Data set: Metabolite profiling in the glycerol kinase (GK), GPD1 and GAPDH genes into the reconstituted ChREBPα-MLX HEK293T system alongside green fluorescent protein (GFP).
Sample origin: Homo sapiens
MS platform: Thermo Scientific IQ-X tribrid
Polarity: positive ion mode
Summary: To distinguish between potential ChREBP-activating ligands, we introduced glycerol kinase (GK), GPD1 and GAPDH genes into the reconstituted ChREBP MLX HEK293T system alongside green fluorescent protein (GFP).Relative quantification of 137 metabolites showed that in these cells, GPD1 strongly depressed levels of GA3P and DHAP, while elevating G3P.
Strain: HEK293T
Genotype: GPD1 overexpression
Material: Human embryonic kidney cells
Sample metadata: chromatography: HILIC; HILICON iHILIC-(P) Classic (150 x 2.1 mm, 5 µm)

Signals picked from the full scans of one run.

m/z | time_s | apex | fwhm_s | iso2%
327.144 | 98 | 7.9e4 | 12 | -
231.170 | 100 | 6.3e5 | 7 | -
309.206 | 100 | 3.1e5 | 13 | -
298.165 | 100 | 2.8e5 | 9 | -
277.144 | 100 | 2.2e5 | 10 | -
353.233 | 100 | 2.0e5 | 6 | -
297.206 | 100 | 1.9e5 | 10 | -
349.203 | 100 | 1.5e5 | 15 | -
223.169 | 100 | 1.5e5 | 13 | -
293.212 | 100 | 1.5e5 | 10 | -
279.196 | 100 | 1.5e5 | 7 | -
193.086 | 100 | 1.4e5 | 21 | -
149.133 | 100 | 1.1e5 | 13 | -
241.180 | 100 | 1.0e5 | 21 | -
268.104 | 101 | 7.0e5 | 40 | -
834.600 | 101 | 7.0e5 | 7 | -
325.201 | 101 | 6.0e5 | 10 | -
798.541 | 101 | 5.9e5 | 9 | -
836.615 | 101 | 5.6e5 | 7 | -
814.632 | 101 | 5.2e5 | 7 | -
271.191 | 101 | 5.1e5 | 13 | -
256.154 | 101 | 4.8e5 | 9 | -
796.620 | 101 | 4.6e5 | 7 | -
258.170 | 101 | 4.5e5 | 10 | -
824.558 | 101 | 4.4e5 | 4 | -
253.180 | 101 | 4.4e5 | 15 | -
300.181 | 101 | 4.3e5 | 13 | -
295.191 | 101 | 4.2e5 | 10 | -
295.154 | 101 | 4.1e5 | 16 | -
332.171 | 101 | 4.0e5 | 10 | -
820.622 | 101 | 4.0e5 | 6 | -
293.175 | 101 | 3.9e5 | 12 | -
790.575 | 101 | 3.8e5 | 6 | -
129.066 | 101 | 3.8e5 | 9 | -
309.170 | 101 | 3.7e5 | 16 | -
818.606 | 101 | 3.7e5 | 7 | -
160.901 | 101 | 3.7e5 | 18 | -
665.307 | 101 | 3.5e5 | 9 | -
358.223 | 101 | 3.2e5 | 7 | -
344.207 | 101 | 2.6e5 | 10 | -
